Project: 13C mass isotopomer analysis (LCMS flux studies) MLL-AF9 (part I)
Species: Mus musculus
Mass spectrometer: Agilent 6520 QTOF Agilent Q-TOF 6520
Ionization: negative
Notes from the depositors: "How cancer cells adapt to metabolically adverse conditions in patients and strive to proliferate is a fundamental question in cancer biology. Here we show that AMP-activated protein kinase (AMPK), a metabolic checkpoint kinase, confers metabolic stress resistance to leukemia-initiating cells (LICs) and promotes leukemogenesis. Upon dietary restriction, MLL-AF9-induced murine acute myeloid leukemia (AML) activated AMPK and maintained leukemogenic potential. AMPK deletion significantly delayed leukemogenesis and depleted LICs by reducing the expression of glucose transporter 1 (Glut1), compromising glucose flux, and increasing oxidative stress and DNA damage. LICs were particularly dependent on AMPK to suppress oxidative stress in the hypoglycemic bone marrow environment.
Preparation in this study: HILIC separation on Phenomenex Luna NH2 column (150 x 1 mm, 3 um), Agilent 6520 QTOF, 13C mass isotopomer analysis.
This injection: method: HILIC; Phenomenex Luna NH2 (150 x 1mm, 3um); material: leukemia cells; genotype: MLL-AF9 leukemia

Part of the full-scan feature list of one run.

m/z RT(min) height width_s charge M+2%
288.908 11.84 3.8e3 92 1 -
192.958 11.84 2.4e3 126 - -
377.002 11.84 1.5e3 10 - -
292.890 11.85 3.0e3 63 - -
364.888 11.85 2.2e3 59 - -
196.903 11.85 1.8e3 36 - -
1066.324 11.87 2.3e3 14 - -
310.901 11.87 2.1e3 75 - -
551.643 11.87 1.6e3 15 2 -
335.900 11.87 1.3e3 25 - -
849.646 11.89 1.5e3 85 - -
550.645 11.90 2.0e3 14 - -
276.931 11.92 3.8e3 117 - -
260.918 11.92 3.5e3 142 - -
255.230 11.92 3.2e3 12 - -
134.893 11.99 2.0e3 147 - -
327.037 11.99 1.9e3 9 - -
299.023 12.09 2.6e3 10 1 -
818.586 12.09 2.3e3 185 - -
328.058 12.09 1.5e3 9 - -
787.531 12.10 3.2e3 303 - -
326.062 12.12 4.8e3 6 - -
792.569 12.17 1.4e3 119 - -
259.920 12.19 5.4e3 134 - -
261.053 12.19 1.5e3 15 - -
257.924 12.20 5.9e3 137 - -
157.122 12.20 2.6e3 257 - -
331.918 12.20 2.3e3 58 - -
507.204 12.20 1.6e3 11 - -
261.056 12.20 1.5e3 53 - -
255.233 12.25 3.0e3 21 - -
880.022 12.25 2.4e3 16 - -
722.511 12.29 3.7e3 250 - -
329.921 12.29 2.1e3 136 - -
148.862 12.29 1.7e3 80 - -
452.168 12.29 1.3e3 9 - -
119.035 12.30 4.6e3 39 - -
705.992 12.30 3.2e3 7 - -
214.913 12.30 2.5e3 98 - -
896.015 12.30 2.3e3 15 1 -
855.979 12.30 1.8e3 11 - -
234.922 12.34 3.8e3 90 - -
174.955 12.34 1.4e3 50 - -
249.032 12.35 4.9e3 59 - -
136.936 12.35 2.6e3 75 - -
331.101 12.35 2.0e3 18 - -
327.030 12.37 2.4e3 34 - -
465.151 12.37 1.8e3 19 - -
330.084 12.37 1.3e3 10 - -
770.532 12.37 1.3e3 89 - -
283.263 12.39 2.4e3 273 - -
324.091 12.39 1.9e3 10 - -
196.902 12.40 1.8e3 58 - -
314.905 12.42 3.9e3 109 - -
794.547 12.44 4.6e3 143 - -
288.058 12.44 3.4e3 8 - -
151.026 12.44 2.8e3 10 - -
391.024 12.44 1.5e3 9 - -
255.232 12.45 4.3e3 170 - -
896.016 12.45 3.8e3 8 - -
997.013 12.45 1.8e3 39 - -
289.056 12.45 1.6e3 28 - -
267.071 12.47 5.0e3 9 1 -
744.552 12.47 1.4e3 135 - -
174.955 12.50 1.6e3 34 - -
131.036 12.50 1.4e3 9 - -
274.139 12.52 2.7e3 14 - -
470.254 12.52 1.7e3 49 - -
585.362 12.52 1.3e3 14 - -
271.154 12.52 1.3e3 26 - -
174.106 12.54 3.4e3 37 - -
113.025 12.54 1.6e3 8 - -
796.542 12.55 2.5e3 95 - -
356.993 12.55 2.0e3 41 - -
330.079 12.55 1.5e3 51 - -
113.023 12.55 1.4e3 9 - -
388.130 12.57 1.9e3 38 - -
329.092 12.57 1.8e3 60 - -
331.100 12.59 2.0e3 11 - -
231.062 12.59 1.7e3 35 - -
311.909 12.62 2.5e3 95 - -
211.078 12.65 1.6e3 29 - -
209.079 12.67 3.2e3 36 - -
465.143 12.67 1.7e3 13 - -
96.019 12.69 1.9e3 9 - -
795.549 12.70 2.5e3 145 - -
173.956 12.74 1.8e3 55 - -
335.901 12.79 1.9e3 53 - -
380.908 12.79 1.2e3 12 - -
144.868 12.80 4.0e3 95 - -
276.931 12.80 2.8e3 27 - -
146.866 12.82 4.0e3 96 - -
201.024 12.82 3.7e3 182 - -
345.088 12.82 3.0e3 52 - -
210.931 12.84 5.3e3 88 - -
209.933 12.84 1.8e3 81 - -
329.093 12.84 1.5e3 12 - -
579.077 12.84 1.4e3 92 1 -
130.888 12.85 5.4e3 25 - -
327.032 12.85 2.2e3 6 - -
